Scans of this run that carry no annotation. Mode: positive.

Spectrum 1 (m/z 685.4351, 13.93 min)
TALL [>30%] | 685.4305
MEDIUM [10-30%] | 197.0781 / 456.7608 / 683.3683 / 683.4688 / 343.1924 / 121.0607 / 267.1198 / 253.1042 / 181.0852 / 546.3900
SHORT [<10%] | 365.1589 / 283.1129 / 682.3506 / 614.5556 / 429.2541 / 549.3348 / 269.1248 / 380.1412 / 341.1550 / 383.2047 / 95.0471 / 236.1286 / 346.2020 / 683.2892 / 340.1846 / 557.4678 / 222.1354

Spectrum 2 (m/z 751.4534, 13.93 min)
TALL [>30%] | 749.5035 / 148.9975 / 751.4624 / 747.4896 / 625.4498
MEDIUM [10-30%] | 748.4744 / 626.4615 / 367.1736 / 627.4604 / 349.1411 / 623.5093 / 624.5047 / 601.5167 / 643.4415 / 365.1081 / 381.1835 / 269.1351
SHORT [<10%] | 644.4263 / 749.3582 / 79.0560 / 403.1771 / 167.0364 / 205.0250 / 506.3316 / 622.4920 / 290.1783 / 291.1996 / 505.3993

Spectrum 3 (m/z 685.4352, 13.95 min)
TALL [>30%] | 685.4369
MEDIUM [10-30%] | 683.3231 / 335.1854 / 223.0930 / 555.5103 / 195.0932 / 329.1813 / 349.1713 / 117.9601 / 619.5446 / 683.4708 / 291.1211 / 621.4269 / 683.3798 / 163.0947 / 682.3350
SHORT [<10%] | 683.1285 / 181.0862 / 263.1653 / 389.2975 / 438.2062 / 550.0773 / 341.1580 / 407.2091 / 597.4910 / 163.0711 / 211.0876 / 251.1221

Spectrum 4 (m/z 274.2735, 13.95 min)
TALL [>30%] | 274.2766
MEDIUM [10-30%] | 256.2639 / 88.0776 / 80.9473 / 202.0812 / 253.8717
SHORT [<10%] | 231.0705 / 256.1254 / 78.0643 / 172.0742 / 217.0412 / 212.2273 / 206.8919 / 234.7456

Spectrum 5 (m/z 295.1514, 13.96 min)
TALL [>30%] | 295.1526 / 237.1176
MEDIUM [10-30%] | 293.1714 / 293.1373 / 90.9761 / 235.1303 / 252.0717 / 238.1089 / 123.0437 / 277.8577 / 80.0084
SHORT [<10%] | 179.0652 / 158.9602 / 179.1054 / 144.9660 / 255.1384 / 259.1269 / 279.1359 / 293.0938 / 113.0928 / 247.9771 / 222.0801 / 223.0953 / 111.0054 / 221.0765 / 226.9457 / 171.0120 / 185.1330

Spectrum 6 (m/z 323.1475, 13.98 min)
TALL [>30%] | 323.1479
MEDIUM [10-30%] | 281.0797 / 321.1706
SHORT [<10%] | 237.1141 / 241.0493 / 299.0906 / 225.0602 / 261.1460 / 219.1784 / 265.1165 / 284.2926 / 185.0581 / 233.8969 / 261.8944 / 167.0333 / 245.1099 / 319.1984 / 251.8959 / 266.1977 / 255.0616 / 260.8482 / 160.0524 / 234.1602 / 281.3213 / 147.0047 / 203.0750 / 207.1311 / 254.0885

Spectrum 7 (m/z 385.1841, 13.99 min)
TALL [>30%] | 385.1808 / 383.1695 / 137.0573 / 383.2083 / 255.1201
MEDIUM [10-30%] | 181.0857 / 177.0902 / 195.0739 / 197.0804 / 223.0988 / 195.0974 / 121.0614 / 115.0786 / 295.1552 / 302.2764
SHORT [<10%] | 113.0546 / 123.0416 / 275.0200 / 179.1044 / 179.0628 / 175.0357 / 133.0723 / 211.1077 / 124.0440 / 132.9881 / 237.1101 / 90.9767 / 248.9636

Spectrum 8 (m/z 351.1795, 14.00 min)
TALL [>30%] | 351.1778 / 349.1537 / 235.0968 / 123.0398 / 233.1156 / 349.2725 / 179.1066 / 279.1227 / 236.1251
MEDIUM [10-30%] | 291.1234 / 177.0632 / 291.1545 / 119.0095 / 117.9652 / 293.1743 / 183.0540 / 249.1452 / 349.2331 / 349.1078 / 147.0042 / 181.0800 / 251.1269 / 293.1428 / 221.1149 / 197.0772 / 224.0993 / 133.0647 / 95.0503

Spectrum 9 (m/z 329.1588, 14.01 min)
TALL [>30%] | 327.1583 / 271.0965 / 297.1111 / 329.1544
MEDIUM [10-30%] | 239.0706 / 90.9768 / 285.1245 / 312.1338 / 272.1038 / 241.0935 / 137.0580 / 197.0827 / 183.0587 / 243.0815 / 225.0986 / 295.1581 / 198.0899 / 265.1230
SHORT [<10%] | 101.0772 / 179.0853 / 211.0879 / 275.1621 / 241.0457 / 217.0965 / 223.0776 / 263.8958 / 123.0386 / 219.8896

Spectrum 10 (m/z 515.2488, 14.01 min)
TALL [>30%] | 513.2383 / 515.2522 / 181.0827
MEDIUM [10-30%] | 513.5111 / 512.2571 / 471.8206 / 195.0982 / 327.1647 / 123.0789 / 232.1748 / 256.2742 / 489.8000 / 190.9695 / 137.0582 / 211.1003 / 296.1587 / 252.0964 / 169.0822 / 179.0707 / 365.1591 / 123.0425 / 228.2337 / 294.1400 / 470.9395 / 235.8995 / 320.1216 / 395.1717 / 250.0285

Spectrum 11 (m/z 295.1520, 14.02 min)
TALL [>30%] | 295.1504 / 237.1128 / 293.1382
MEDIUM [10-30%] | 195.1014 / 293.1607 / 123.0433 / 160.0379
SHORT [<10%] | 237.0781 / 153.0589 / 238.1242 / 158.9639 / 179.0665 / 107.0881 / 120.8585 / 163.0737 / 226.9582 / 236.1297 / 223.0918 / 83.0473 / 133.0592 / 124.0431 / 194.1617 / 235.1146 / 123.0755 / 264.0110 / 293.2001 / 220.1075 / 225.9394

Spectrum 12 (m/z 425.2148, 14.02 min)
TALL [>30%] | 425.2153 / 423.2026
MEDIUM [10-30%] | 195.1012 / 177.0864 / 333.1739 / 423.1619 / 295.1521 / 209.0777 / 251.1281 / 363.2229 / 296.1519 / 221.1178 / 351.1938 / 239.0912 / 279.1298 / 237.1078 / 309.1321 / 193.0849 / 223.1239 / 165.0891 / 147.0396 / 179.0669 / 309.0940 / 137.0621 / 199.0278
SHORT [<10%] | 179.1111 / 191.0685 / 233.0863

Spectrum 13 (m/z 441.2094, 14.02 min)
TALL [>30%] | 441.2107 / 439.2340
MEDIUM [10-30%] | 123.0422 / 251.1237 / 179.0718 / 137.0571 / 253.1436 / 353.1913 / 267.1198 / 197.0807 / 209.0802 / 237.1073 / 139.0369 / 80.0205 / 211.0862 / 153.0498 / 181.0835 / 125.0996 / 297.0334 / 341.0152
SHORT [<10%] | 155.0813 / 179.1060 / 257.1223 / 121.0614 / 390.7108 / 228.9463 / 254.0951 / 297.1237

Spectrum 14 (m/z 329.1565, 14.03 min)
TALL [>30%] | 327.1531 / 183.0772 / 259.0958 / 271.0985
MEDIUM [10-30%] | 239.0714 / 241.0472 / 297.1162 / 137.0579 / 255.1288 / 253.1056 / 179.0644 / 139.0746 / 285.1133 / 179.1160 / 97.0700 / 131.0504 / 223.1252 / 286.9995 / 168.0611 / 217.8831 / 252.1689
SHORT [<10%] | 182.0818 / 169.0619 / 230.0864 / 153.0863 / 162.9106 / 221.1756 / 300.1177

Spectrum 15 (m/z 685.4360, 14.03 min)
TALL [>30%] | 685.4363
SHORT [<10%] | 683.3238

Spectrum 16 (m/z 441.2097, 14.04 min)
TALL [>30%] | 441.2093 / 439.2321 / 123.0415 / 439.1939
MEDIUM [10-30%] | 311.1409 / 165.0546 / 124.0487 / 439.2940 / 137.0540 / 139.0791 / 439.1593 / 390.1993 / 179.0962 / 353.6751 / 177.0868 / 260.9419 / 352.6835 / 354.1898 / 240.2397 / 295.1473 / 197.0438 / 197.0817 / 252.1316 / 125.0231 / 253.1046 / 421.2126 / 209.0817 / 316.1579

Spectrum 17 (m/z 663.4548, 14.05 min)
TALL [>30%] | 495.2664 / 663.4609 / 607.3958 / 327.0797 / 496.2691 / 439.2039 / 383.1429 / 551.3331
MEDIUM [10-30%] | 608.3901 / 440.2037 / 552.3276 / 497.2650
SHORT [<10%] | 661.3372 / 251.0471 / 147.1158 / 328.0756 / 609.3892 / 327.1405 / 607.2865 / 441.2098 / 415.1401 / 137.0561 / 384.1510 / 661.4404 / 237.1028 / 195.1031 / 223.1004 / 116.0691

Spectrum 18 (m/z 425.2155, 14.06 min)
TALL [>30%] | 423.2052 / 425.2169 / 137.0570
MEDIUM [10-30%] | 209.0751 / 235.1301 / 237.1060 / 223.0976 / 193.0843 / 123.0395 / 358.9139 / 217.1209 / 101.0750 / 181.0903 / 252.1308 / 279.1515 / 119.0108 / 276.1345 / 395.7869 / 197.1367 / 423.1476 / 293.1465 / 365.1880 / 299.1158 / 207.0987 / 137.0242 / 179.0712 / 220.1012 / 135.1147

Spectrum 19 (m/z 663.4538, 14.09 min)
TALL [>30%] | 663.4586 / 495.2690 / 327.0770 / 439.2008 / 383.1401 / 551.3350 / 607.3905
MEDIUM [10-30%] | 496.2727 / 608.3947 / 384.1432 / 251.0442 / 440.2031
SHORT [<10%] | 497.2698 / 328.0802 / 552.3341 / 307.1036 / 147.1200 / 661.3447 / 439.2605 / 327.0063 / 553.3365 / 609.3966 / 251.0910 / 145.0596 / 233.0418 / 85.0689 / 451.2353 / 177.0966

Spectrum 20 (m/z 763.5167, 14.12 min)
TALL [>30%] | 101.0708
MEDIUM [10-30%] | 559.5302 / 761.4626 / 575.5125 / 148.9983 / 760.4792 / 759.4423 / 314.2536 / 578.5073 / 339.1528 / 226.9514 / 616.5580 / 259.0807 / 403.3107 / 410.2345 / 576.4991 / 761.3787
SHORT [<10%] | 425.2138 / 338.2751 / 90.9718 / 467.2430 / 457.2120 / 203.0284 / 760.6099 / 205.1200 / 214.0565 / 153.0530 / 249.1820

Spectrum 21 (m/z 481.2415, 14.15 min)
TALL [>30%] | 481.2419 / 181.0871 / 479.2521
MEDIUM [10-30%] | 123.0477 / 295.1519 / 323.1508 / 235.1359 / 197.0808 / 237.1053 / 361.1510 / 293.1752 / 351.1887 / 261.1085 / 478.3172 / 209.0777 / 424.2020 / 309.1717 / 172.0872 / 177.0933 / 189.0483 / 297.1325 / 358.1776 / 309.1290 / 160.0359 / 121.0649 / 193.0874 / 123.0316 / 406.0547

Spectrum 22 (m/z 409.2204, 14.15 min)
TALL [>30%] | 409.2162 / 407.2361
MEDIUM [10-30%] | 307.1457 / 195.1013 / 291.1580 / 407.1921 / 251.1365 / 267.1187 / 193.1199 / 193.0804 / 177.0898 / 250.2758 / 141.0616 / 133.0717 / 279.1172 / 349.1679 / 221.1508 / 181.0501 / 246.1202 / 264.1247 / 265.1079 / 265.1441 / 370.1345 / 251.0741 / 347.0737 / 349.1310 / 281.0960 / 295.1528

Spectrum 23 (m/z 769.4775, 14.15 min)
TALL [>30%] | 769.4803
MEDIUM [10-30%] | 325.2149 / 489.2335 / 467.2578 / 170.9796 / 195.0001 / 295.1515 / 327.2250
SHORT [<10%] | 223.0975 / 560.5110 / 187.0309 / 708.1862 / 200.9520 / 766.4985 / 211.0988 / 329.1606 / 355.1745 / 148.9987 / 167.0082 / 313.1586 / 317.1423 / 140.0763 / 427.2364 / 767.5838 / 81.0171 / 259.0900 / 283.1119 / 399.1754

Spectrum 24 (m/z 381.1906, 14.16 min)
TALL [>30%] | 381.1872 / 313.1414
MEDIUM [10-30%] | 379.1792 / 379.2500 / 177.0908 / 209.0818 / 237.1074 / 123.0432 / 379.2803 / 314.1470 / 233.1465
SHORT [<10%] | 159.0022 / 324.1838 / 253.1018 / 257.0808 / 179.0777 / 335.1962 / 201.0536 / 235.1392 / 263.1393 / 271.0968 / 275.1642 / 277.1732 / 195.1111 / 280.0619 / 319.2406 / 137.0573 / 139.0700

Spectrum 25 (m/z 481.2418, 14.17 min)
TALL [>30%] | 123.0413 / 481.2428 / 479.2444 / 121.0591 / 479.1970 / 223.0986 / 235.1280 / 251.0755 / 269.0840 / 276.1361 / 419.1962 / 291.1520 / 209.0778 / 237.1118
MEDIUM [10-30%] | 307.1534 / 352.1643 / 164.0366 / 339.1818 / 179.1055 / 181.0835 / 249.0770 / 279.1975 / 439.1042 / 163.0330 / 252.2077 / 253.0712 / 273.0121 / 148.9971

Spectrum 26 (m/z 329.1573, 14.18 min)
TALL [>30%] | 327.1584 / 329.1542 / 297.1153
MEDIUM [10-30%] | 239.0717 / 285.1132 / 255.1187 / 137.0569 / 253.0995 / 271.0907 / 255.0699 / 327.2079 / 327.2641
SHORT [<10%] | 138.0602 / 183.0595 / 197.0774 / 241.0470 / 253.1401 / 178.8566 / 203.0323 / 95.0865 / 179.0658 / 125.0207 / 177.0900 / 184.0935 / 160.0516 / 310.3277 / 189.0545 / 191.0583

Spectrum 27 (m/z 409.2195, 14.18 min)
TALL [>30%] | 409.2234 / 407.1992 / 237.1106
MEDIUM [10-30%] | 235.0965 / 209.0743 / 163.0717 / 195.0985 / 317.2537 / 138.0641 / 220.1094 / 81.0704 / 317.1742
SHORT [<10%] | 278.1813 / 349.2069 / 235.1366 / 255.1244 / 121.0624 / 180.0632 / 395.3046 / 243.1631 / 219.1038 / 157.0859 / 319.2000 / 342.8707 / 123.0384 / 134.8880 / 289.1384 / 350.1060

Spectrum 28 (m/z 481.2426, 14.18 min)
TALL [>30%] | 481.2452 / 479.2660 / 479.2320 / 479.3296
MEDIUM [10-30%] | 123.0421 / 179.0635 / 478.3607 / 177.0852 / 251.0671 / 267.1225 / 353.1956 / 97.0530 / 325.2131 / 297.1238 / 321.1396 / 363.1852 / 129.0748 / 252.0771 / 181.0872 / 478.2219 / 207.1012 / 245.1135 / 281.0472 / 363.2598 / 478.2477 / 121.0604 / 170.0929 / 179.1102

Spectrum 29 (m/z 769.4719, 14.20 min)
TALL [>30%] | 769.4747
MEDIUM [10-30%] | 325.2112 / 489.2372
SHORT [<10%] | 255.1181 / 767.3505 / 481.2493 / 766.4802 / 326.2164 / 333.2330 / 467.2575 / 765.4711 / 433.2052 / 491.2523 / 710.4019 / 381.1947 / 253.1096 / 263.2500 / 307.1458 / 468.2534 / 543.2200 / 411.2017 / 766.1010 / 162.9656 / 312.2001 / 317.1683 / 346.0892 / 766.3756 / 178.9977

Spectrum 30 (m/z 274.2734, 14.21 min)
TALL [>30%] | 274.2762
MEDIUM [10-30%] | 256.2655
SHORT [<10%] | 230.2511 / 133.0195 / 123.0826 / 212.0968 / 113.0593 / 202.0934 / 255.2468 / 80.9477 / 147.0005 / 226.0809 / 257.2449 / 160.0303

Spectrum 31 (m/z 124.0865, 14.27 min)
TALL [>30%] | 124.0861
SHORT [<10%] | 83.0587

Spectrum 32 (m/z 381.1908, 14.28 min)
TALL [>30%] | 379.2112 / 313.1442 / 379.1725 / 379.2681 / 193.0807 / 123.0414 / 181.0797 / 209.0815 / 267.1127 / 135.0786 / 197.0729 / 177.0898 / 309.1170 / 243.9419 / 379.1177 / 281.1313
MEDIUM [10-30%] | 123.0784 / 293.1002 / 94.0314 / 165.0828 / 111.1059 / 165.0494 / 181.0493 / 236.1293 / 293.1390 / 323.1450 / 96.0162 / 171.1141

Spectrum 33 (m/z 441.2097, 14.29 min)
TALL [>30%] | 439.2336 / 441.2052 / 123.0411 / 251.1228 / 439.1896 / 237.1094 / 252.1278 / 191.0641
MEDIUM [10-30%] | 123.0777 / 139.0771 / 439.3075 / 293.1378 / 181.0826 / 351.1710 / 334.1191 / 193.1339 / 295.1514 / 178.0966 / 97.0251 / 202.0325 / 311.1353 / 137.0611 / 179.0670 / 211.0995 / 215.0698 / 315.0813 / 247.1102 / 255.1123

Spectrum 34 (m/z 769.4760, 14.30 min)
TALL [>30%] | 769.4753
MEDIUM [10-30%] | 467.2577 / 325.2137 / 489.2329 / 170.9827
SHORT [<10%] | 766.4669 / 195.0063 / 767.7309 / 124.9384 / 197.0779 / 269.1300 / 293.1411 / 237.1109 / 767.3798 / 418.2836 / 335.1486 / 575.5035 / 709.4031 / 209.0716 / 361.2712 / 468.2573 / 491.2514 / 552.9106 / 765.4460 / 724.9560 / 644.5797 / 300.1144 / 710.6315

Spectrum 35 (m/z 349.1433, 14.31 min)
TALL [>30%] | 349.1435
MEDIUM [10-30%] | 347.2603 / 347.1759 / 245.0805
SHORT [<10%] | 293.1360 / 301.1355 / 123.0403 / 193.1175 / 207.1008 / 305.1302 / 347.3317 / 80.9406 / 293.0903 / 321.1362 / 289.1489 / 283.1156 / 136.1102 / 232.9022 / 153.0520 / 153.0690 / 291.1533 / 330.1601 / 285.1731 / 179.0960 / 204.1363 / 265.1020 / 167.0687 / 165.0936

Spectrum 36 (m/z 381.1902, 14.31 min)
TALL [>30%] | 313.1496 / 381.1861 / 379.1741 / 123.0429 / 137.0553
MEDIUM [10-30%] | 209.0776 / 81.0703 / 379.2124 / 181.0852 / 205.0852 / 197.0792 / 115.0789 / 379.2565 / 321.1673 / 151.0773 / 255.1089 / 283.0750 / 337.1580 / 247.0671 / 303.1581 / 270.1269 / 165.0886 / 313.9378 / 344.1283 / 193.0860 / 321.1279 / 125.0257 / 205.0516

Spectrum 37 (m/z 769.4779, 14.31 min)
TALL [>30%] | 769.4786
MEDIUM [10-30%] | 325.2098 / 467.2560
SHORT [<10%] | 195.0062 / 489.2391 / 767.4554 / 469.2676 / 766.6343 / 124.9367 / 491.2612 / 766.4702 / 280.1362 / 237.1068 / 477.2544 / 740.3699 / 170.9777 / 767.3517 / 767.7246 / 767.9031 / 351.1837 / 497.2511 / 414.8383 / 656.9533 / 122.0371 / 125.0224 / 311.1460 / 490.2313 / 507.2234

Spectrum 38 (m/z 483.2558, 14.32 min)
TALL [>30%] | 483.2597 / 481.2349 / 123.0409 / 481.2719 / 365.1947 / 297.1507 / 237.1109
MEDIUM [10-30%] | 311.1489 / 209.0804 / 249.1127 / 107.0881 / 351.1871 / 481.3263 / 137.0589 / 353.1801 / 223.1050 / 425.2094 / 115.9666 / 251.1197 / 367.1754 / 181.0752 / 148.9968 / 295.1675 / 416.9870 / 442.1166 / 93.0318 / 177.0907 / 243.1001

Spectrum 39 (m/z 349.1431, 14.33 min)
TALL [>30%] | 349.1403 / 293.1378
MEDIUM [10-30%] | 347.2567 / 331.1842 / 347.1784 / 111.0821 / 237.1137 / 123.0191 / 123.0405 / 137.1410 / 181.0901 / 156.9939
SHORT [<10%] | 287.1288 / 101.0625 / 179.0708 / 145.0490 / 221.1189 / 223.0908 / 268.0881 / 291.1206 / 165.0524 / 198.1680 / 248.9745 / 171.0329 / 195.0584 / 333.1678 / 79.0536 / 90.9787

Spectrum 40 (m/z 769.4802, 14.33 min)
TALL [>30%] | 769.4781 / 195.0031
MEDIUM [10-30%] | 170.9805 / 467.2584 / 489.2330 / 491.2523 / 211.0133
SHORT [<10%] | 253.1063 / 766.4064 / 325.2173 / 229.0057 / 465.2234 / 423.2448 / 411.2063 / 236.1034 / 338.1400 / 381.1326 / 140.9031 / 193.1887 / 347.1549 / 375.3222 / 387.2881 / 752.6044 / 767.6559 / 469.2662 / 767.6893 / 218.9239 / 293.1292

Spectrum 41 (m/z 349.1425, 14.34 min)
TALL [>30%] | 347.2577 / 347.1562 / 137.0552 / 293.1440 / 291.1163 / 233.0820 / 221.1147
MEDIUM [10-30%] | 251.1556 / 181.0890 / 163.0750 / 123.0400 / 163.1334 / 235.0861 / 296.0072 / 137.0285 / 305.9930 / 97.0200 / 150.0665 / 181.1733 / 177.0884 / 195.0949 / 223.0927 / 281.1400 / 304.0236 / 276.1644 / 179.0690 / 266.0266 / 291.1507

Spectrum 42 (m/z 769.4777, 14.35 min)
TALL [>30%] | 769.4779
MEDIUM [10-30%] | 170.9784 / 489.2335 / 467.2544
SHORT [<10%] | 325.2141 / 237.1114 / 195.0022 / 150.0901 / 198.9734 / 767.7122 / 731.2289 / 706.9653 / 767.5290 / 211.0862 / 251.0909 / 116.0662 / 211.0084 / 383.1573 / 81.0707 / 234.8914 / 311.1724 / 97.0673 / 469.2650 / 167.0695 / 197.0798 / 107.9688 / 133.9873 / 193.0708

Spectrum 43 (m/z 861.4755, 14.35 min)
TALL [>30%] | 861.4759 / 329.0277 / 605.2344
MEDIUM [10-30%] | 745.4816 / 311.1824 / 583.2445 / 239.1238 / 584.2548 / 859.4714 / 270.9822 / 607.2372
SHORT [<10%] | 184.9801 / 729.3500 / 270.0259 / 228.9802 / 301.2123 / 221.1176 / 536.3054 / 211.0102 / 859.3666 / 859.4206 / 859.6672 / 673.0427 / 276.1268 / 725.1006 / 195.1222 / 290.2814 / 78.9749

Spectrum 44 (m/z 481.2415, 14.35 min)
TALL [>30%] | 479.2690 / 481.2457 / 479.2112 / 193.0835 / 137.0552 / 123.0406 / 123.0795
MEDIUM [10-30%] | 177.0907 / 281.1358 / 167.0689 / 478.3038 / 195.0629 / 223.0920 / 311.1454 / 457.3343 / 419.2272 / 479.4825 / 151.1182 / 219.1317 / 254.1141 / 263.1743 / 265.0605 / 339.0215 / 266.1494 / 421.2192 / 179.1483 / 275.0506 / 421.3547

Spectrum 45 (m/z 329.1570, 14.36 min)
TALL [>30%] | 327.1592 / 329.1562
MEDIUM [10-30%] | 285.1140 / 259.0940 / 137.0571 / 197.0867 / 239.0753 / 90.9794 / 270.0884 / 297.1146 / 229.0823 / 255.1166 / 286.1157
SHORT [<10%] | 192.9039 / 209.0804 / 213.0523 / 95.0428 / 224.0423 / 241.0484 / 271.0445 / 222.8658 / 282.9044 / 223.8766 / 244.1018 / 171.0890 / 225.0882 / 253.0779 / 269.0786

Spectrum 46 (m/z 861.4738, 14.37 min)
TALL [>30%] | 861.4816 / 329.0300
MEDIUM [10-30%] | 583.2448 / 745.4736 / 605.2311 / 605.2604 / 585.2509
SHORT [<10%] | 305.1295 / 793.5494 / 801.4763 / 857.3645 / 236.9854 / 241.0087 / 584.2667 / 171.0997 / 504.4117 / 623.2458 / 258.8501 / 858.4870 / 198.9552 / 746.4746 / 212.9991 / 195.0455 / 417.2086 / 218.1165 / 261.1871 / 288.9828 / 374.4023

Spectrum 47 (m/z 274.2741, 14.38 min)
TALL [>30%] | 274.2765
SHORT [<10%] | 88.0723 / 102.0957 / 257.1092 / 206.0487 / 207.0278 / 218.9198 / 172.0742 / 80.9438 / 172.9986 / 106.0855 / 125.0960 / 256.2692 / 131.0814 / 160.9820 / 202.0940 / 216.9109 / 135.0049 / 255.2494 / 203.0877

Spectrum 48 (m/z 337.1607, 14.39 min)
TALL [>30%] | 337.1564 / 335.2214 / 123.0408 / 335.1502
MEDIUM [10-30%] | 279.1668 / 190.9046 / 83.0873 / 193.0596 / 85.0327 / 247.1291 / 318.2045 / 134.9995 / 193.1205 / 283.1175 / 97.0630 / 181.1105 / 97.1007 / 100.0724 / 125.0247 / 277.1735 / 322.3196 / 252.8768 / 277.0999 / 277.1484
SHORT [<10%] | 263.1644 / 179.0624 / 208.1307 / 303.1746

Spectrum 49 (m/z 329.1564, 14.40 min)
TALL [>30%] | 327.1614 / 329.1576 / 271.0936
MEDIUM [10-30%] | 259.0962 / 285.1146 / 239.0682 / 90.9761 / 297.1159 / 138.0620 / 197.0779 / 295.1260 / 241.0527 / 255.0690 / 115.0762 / 327.2533 / 178.0831 / 200.0447
SHORT [<10%] | 155.0865 / 257.0672 / 255.0991 / 115.9821 / 172.0968 / 99.0439 / 168.0581 / 189.1157 / 292.7358 / 318.0092 / 135.0033

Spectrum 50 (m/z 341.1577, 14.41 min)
TALL [>30%] | 341.1588 / 339.1752 / 339.1423
MEDIUM [10-30%] | 101.0735 / 123.0408 / 339.1027 / 179.1023 / 197.1142 / 256.1193 / 271.1255 / 109.0234 / 252.8818 / 285.1049 / 167.1013 / 339.3923 / 183.0679 / 322.3150 / 335.7264 / 147.0648 / 305.2295 / 181.0817 / 175.9517 / 193.0780 / 195.0723 / 267.1147 / 145.1037
SHORT [<10%] | 339.2165 / 185.0492

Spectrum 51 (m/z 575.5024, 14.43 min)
TALL [>30%] | 575.5103 / 573.2867 / 345.2438 / 83.0846 / 197.0816 / 285.0890
MEDIUM [10-30%] | 251.1262 / 573.3929 / 572.2666 / 183.0660 / 123.0412 / 440.9443 / 353.1573 / 137.0574 / 139.0719 / 301.9898 / 526.8417 / 369.1610 / 517.2891 / 175.0382 / 209.0760 / 269.1328 / 329.1642 / 514.3517 / 133.0854 / 155.1053 / 426.2450 / 209.0467

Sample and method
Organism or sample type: Citrus sinensis
Mass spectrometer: maXis 4G
Preparation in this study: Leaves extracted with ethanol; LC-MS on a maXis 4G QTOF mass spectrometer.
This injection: material: leaf; method: maXis 4G LC-MS; extract: ethanol
Dataset: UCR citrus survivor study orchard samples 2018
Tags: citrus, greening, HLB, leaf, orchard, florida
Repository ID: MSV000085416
